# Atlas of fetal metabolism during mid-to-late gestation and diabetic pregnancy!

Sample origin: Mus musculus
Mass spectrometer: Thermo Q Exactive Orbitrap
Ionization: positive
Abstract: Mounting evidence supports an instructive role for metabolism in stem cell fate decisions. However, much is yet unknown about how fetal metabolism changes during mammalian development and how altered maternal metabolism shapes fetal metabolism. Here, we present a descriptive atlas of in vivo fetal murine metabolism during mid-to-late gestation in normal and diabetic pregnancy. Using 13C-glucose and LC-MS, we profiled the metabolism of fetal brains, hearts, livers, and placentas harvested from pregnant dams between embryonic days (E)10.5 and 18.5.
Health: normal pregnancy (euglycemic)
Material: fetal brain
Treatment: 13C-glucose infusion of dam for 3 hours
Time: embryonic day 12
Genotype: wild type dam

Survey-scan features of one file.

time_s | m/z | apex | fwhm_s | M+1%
102 | 119.0479 | 1.8e5 | 12 | -
102 | 196.1686 | 1.8e5 | 26 | -
102 | 281.2459 | 1.4e5 | 23 | -
105 | 171.1007 | 1.7e5 | 27 | -
105 | 181.1214 | 1.2e5 | 23 | -
108 | 494.3219 | 2.2e5 | 20 | -
108 | 262.1636 | 1.8e5 | 20 | -
108 | 115.0751 | 1.6e5 | 17 | -
108 | 371.3249 | 1.6e5 | 15 | -
108 | 469.1725 | 1.5e5 | 15 | -
108 | 438.2955 | 1.3e5 | 15 | -
108 | 158.1532 | 1.2e5 | 20 | -
111 | 454.2907 | 2.2e5 | 18 | -
111 | 302.2440 | 2.1e5 | 39 | -
111 | 215.1267 | 1.8e5 | 17 | -
111 | 432.2782 | 1.8e5 | 12 | -
111 | 348.3088 | 1.8e5 | 33 | -
111 | 258.2698 | 1.5e5 | 20 | -
114 | 182.1379 | 2.1e5 | 11 | -
114 | 282.3172 | 1.8e5 | 18 | -
114 | 199.1433 | 1.6e5 | 14 | -
114 | 173.1163 | 1.4e5 | 24 | -
114 | 141.0902 | 1.4e5 | 24 | -
114 | 753.5570 | 1.1e5 | 21 | -
117 | 219.1118 | 2.1e5 | 12 | -
117 | 186.1116 | 1.6e5 | 15 | -
117 | 183.1009 | 1.5e5 | 12 | -
117 | 400.2420 | 1.4e5 | 163 | -
117 | 453.4031 | 1.3e5 | 24 | -
117 | 794.5637 | 8.8e4 | 15 | -
119 | 218.1377 | 1.8e5 | 12 | -
119 | 139.1111 | 1.7e5 | 15 | -
119 | 121.1007 | 1.6e5 | 9 | -
122 | 314.1454 | 1.1e5 | 16 | -
125 | 172.1154 | 1.9e5 | 84 | -
125 | 383.3247 | 1.3e5 | 41 | -
125 | 187.1256 | 1.1e5 | 158 | -
125 | 217.1536 | 9.7e4 | 19 | -
129 | 194.1167 | 1.3e5 | 313 | -
129 | 353.2644 | 9.5e4 | 44 | -
129 | 591.3605 | 5.7e4 | 28 | -
132 | 462.2953 | 1.8e5 | 19 | -
132 | 377.3436 | 1.2e5 | 36 | -
132 | 146.1168 | 1.2e5 | 25 | -
132 | 131.1174 | 9.1e4 | 25 | -
132 | 452.3820 | 7.5e4 | 16 | -
132 | 174.0212 | 5.1e4 | 44 | -
135 | 173.1277 | 1.6e5 | 28 | -
135 | 192.1315 | 1.6e5 | 16 | -
135 | 206.1378 | 1.3e5 | 41 | -
135 | 283.2326 | 1.2e5 | 22 | -
135 | 100.0756 | 6.6e4 | 31 | -
135 | 194.0749 | 6.1e4 | 35 | -
135 | 101.0709 | 5.6e4 | 25 | -
135 | 303.1982 | 5.3e4 | 28 | -
135 | 840.5683 | 3.9e4 | 16 | -
138 | 156.1013 | 1.3e5 | 76 | -
138 | 303.1121 | 9.2e4 | 35 | -
141 | 120.0553 | 1.7e5 | 19 | -
141 | 301.1054 | 1.1e5 | 35 | -
141 | 579.3655 | 7.4e4 | 25 | -
141 | 136.0209 | 6.4e4 | 98 | -
141 | 302.1087 | 4.8e4 | 32 | -
141 | 790.6143 | 3.2e4 | 25 | -
144 | 304.2099 | 1.4e5 | 57 | -
144 | 175.0892 | 1.0e5 | 319 | -
144 | 296.0972 | 4.3e4 | 28 | -
144 | 169.1215 | 3.7e4 | 22 | -
144 | 218.1741 | 3.6e4 | 35 | -
147 | 161.0913 | 4.3e4 | 38 | -
147 | 225.1587 | 3.5e4 | 44 | -
150 | 223.1165 | 1.3e5 | 44 | -
150 | 240.1423 | 1.2e5 | 57 | -
150 | 212.0822 | 7.6e4 | 63 | -
150 | 768.5491 | 7.6e4 | 22 | -
150 | 146.0715 | 6.5e4 | 47 | -
150 | 159.1121 | 6.3e4 | 104 | -
150 | 383.2154 | 6.0e4 | 149 | -
150 | 150.0577 | 5.0e4 | 28 | -
150 | 124.0520 | 3.3e4 | 22 | -
150 | 245.0985 | 3.1e4 | 25 | -
150 | 401.2453 | 2.8e4 | 127 | -
154 | 146.9797 | 1.5e5 | 41 | -
154 | 404.3251 | 7.0e4 | 19 | -
154 | 509.1820 | 5.1e4 | 41 | -
154 | 305.2133 | 2.5e4 | 28 | -
157 | 234.1326 | 1.0e5 | 69 | -
157 | 130.0858 | 7.4e4 | 60 | -
157 | 155.0808 | 5.7e4 | 44 | -
157 | 154.0491 | 3.8e4 | 28 | -
157 | 123.0503 | 2.6e4 | 16 | -
157 | 199.1685 | 2.5e4 | 111 | -
160 | 262.0228 | 8.5e4 | 38 | -
160 | 102.0550 | 5.0e4 | 32 | -
160 | 188.0910 | 4.7e4 | 60 | -
160 | 210.1327 | 3.5e4 | 22 | -
160 | 167.0920 | 2.4e4 | 19 | -
163 | 148.0420 | 2.1e5 | 44 | -
163 | 146.0264 | 1.9e5 | 41 | 13
163 | 250.0922 | 8.6e4 | 32 | -
163 | 176.1273 | 7.6e4 | 32 | -
163 | 266.1374 | 7.1e4 | 44 | -
163 | 252.1428 | 6.0e4 | 279 | -
163 | 170.0917 | 5.7e4 | 35 | -
163 | 123.0399 | 5.5e4 | 41 | -
163 | 147.0757 | 5.0e4 | 28 | -
163 | 175.0497 | 3.4e4 | 28 | -
163 | 97.0397 | 3.3e4 | 19 | -
163 | 256.0577 | 3.0e4 | 67 | -
166 | 174.1117 | 1.5e5 | 57 | -
166 | 244.1531 | 8.3e4 | 47 | -
166 | 189.1226 | 3.9e4 | 57 | -
166 | 235.1165 | 3.0e4 | 121 | -
166 | 291.1899 | 2.4e4 | 22 | -
166 | 216.0655 | 2.2e4 | 111 | -
166 | 211.1432 | 2.2e4 | 51 | -
166 | 397.2693 | 2.1e4 | 16 | -
169 | 244.2623 | 8.5e4 | 66 | -
169 | 212.0856 | 7.3e4 | 41 | -
169 | 212.1045 | 6.6e4 | 66 | -
169 | 304.2982 | 6.3e4 | 38 | -
169 | 139.0496 | 6.1e4 | 79 | -
169 | 282.3348 | 5.6e4 | 13 | -
169 | 219.1329 | 3.3e4 | 41 | -
169 | 212.1314 | 3.1e4 | 13 | -
169 | 212.1158 | 2.7e4 | 66 | -
169 | 210.0786 | 2.2e4 | 22 | -
173 | 380.0849 | 5.0e4 | 53 | -
173 | 236.0716 | 4.7e4 | 178 | -
173 | 170.0804 | 4.7e4 | 47 | -
173 | 232.1132 | 4.2e4 | 47 | -
173 | 903.5742 | 2.9e4 | 35 | -
173 | 203.1018 | 2.7e4 | 82 | -
173 | 725.5267 | 2.2e4 | 16 | -
173 | 509.2766 | 2.0e4 | 16 | -
173 | 279.1328 | 2.0e4 | 22 | -
173 | 377.1436 | 1.7e4 | 35 | -
176 | 286.1018 | 6.5e4 | 38 | -
176 | 150.0544 | 5.2e4 | 32 | -
176 | 148.0331 | 4.4e4 | 35 | -
176 | 124.0389 | 3.7e4 | 44 | -
176 | 173.0801 | 3.1e4 | 108 | -
176 | 380.1897 | 2.3e4 | 25 | -
176 | 813.5419 | 2.3e4 | 16 | -
176 | 837.6130 | 2.1e4 | 25 | -
176 | 148.0962 | 2.0e4 | 19 | -
179 | 245.1483 | 5.7e4 | 101 | -
179 | 140.0336 | 4.2e4 | 22 | -
179 | 172.0419 | 4.0e4 | 44 | -
179 | 148.1325 | 3.9e4 | 35 | -
179 | 85.0278 | 3.2e4 | 44 | -
179 | 229.0810 | 2.1e4 | 29 | -
179 | 810.5243 | 2.1e4 | 19 | -
179 | 288.2519 | 1.9e4 | 25 | -
182 | 282.2301 | 1.2e5 | 9 | -
182 | 168.1012 | 5.4e4 | 38 | -
182 | 232.1169 | 5.0e4 | 41 | -
182 | 232.1413 | 4.9e4 | 44 | -
182 | 212.0751 | 4.1e4 | 32 | -
182 | 232.1654 | 3.6e4 | 38 | -
182 | 234.1984 | 2.8e4 | 41 | -
182 | 169.0601 | 2.3e4 | 44 | -
182 | 260.1592 | 2.3e4 | 25 | -
182 | 254.1011 | 1.8e4 | 29 | -
185 | 220.0958 | 4.5e4 | 44 | -
185 | 219.0176 | 4.2e4 | 41 | -
185 | 309.3246 | 4.2e4 | 51 | -
185 | 282.4071 | 3.8e4 | 19 | -
185 | 206.0802 | 3.6e4 | 29 | -
185 | 327.0064 | 3.2e4 | 124 | -
185 | 258.2691 | 1.7e4 | 22 | -
188 | 283.1022 | 1.0e5 | 38 | -
188 | 220.2060 | 7.7e4 | 29 | -
188 | 151.0608 | 5.3e4 | 38 | -
188 | 134.0806 | 5.1e4 | 47 | -
188 | 212.1770 | 4.6e4 | 63 | -
188 | 101.0709 | 4.1e4 | 140 | -
188 | 154.0604 | 2.6e4 | 38 | -
188 | 232.2480 | 2.6e4 | 25 | -
188 | 220.1604 | 2.5e4 | 51 | -
188 | 133.0789 | 2.5e4 | 92 | -
188 | 232.0606 | 2.4e4 | 44 | -
188 | 245.1170 | 2.4e4 | 44 | -
192 | 312.1286 | 4.6e4 | 38 | -
192 | 241.1039 | 4.4e4 | 41 | -
192 | 220.1399 | 3.4e4 | 41 | -
192 | 261.0274 | 2.5e4 | 41 | -
195 | 222.1207 | 1.5e5 | 51 | -
195 | 220.1058 | 1.3e5 | 47 | -
195 | 233.1513 | 2.5e4 | 25 | -
195 | 365.2049 | 2.3e4 | 98 | -
195 | 141.1128 | 2.0e4 | 51 | -
195 | 225.1221 | 1.4e4 | 25 | -
198 | 220.1025 | 4.8e4 | 51 | -
198 | 390.2213 | 4.1e4 | 47 | -
198 | 256.1168 | 2.4e4 | 35 | -
198 | 262.1425 | 1.3e4 | 70 | -
201 | 258.0725 | 1.4e5 | 44 | -
201 | 220.1080 | 1.3e5 | 47 | -
201 | 453.1852 | 1.1e5 | 41 | 17
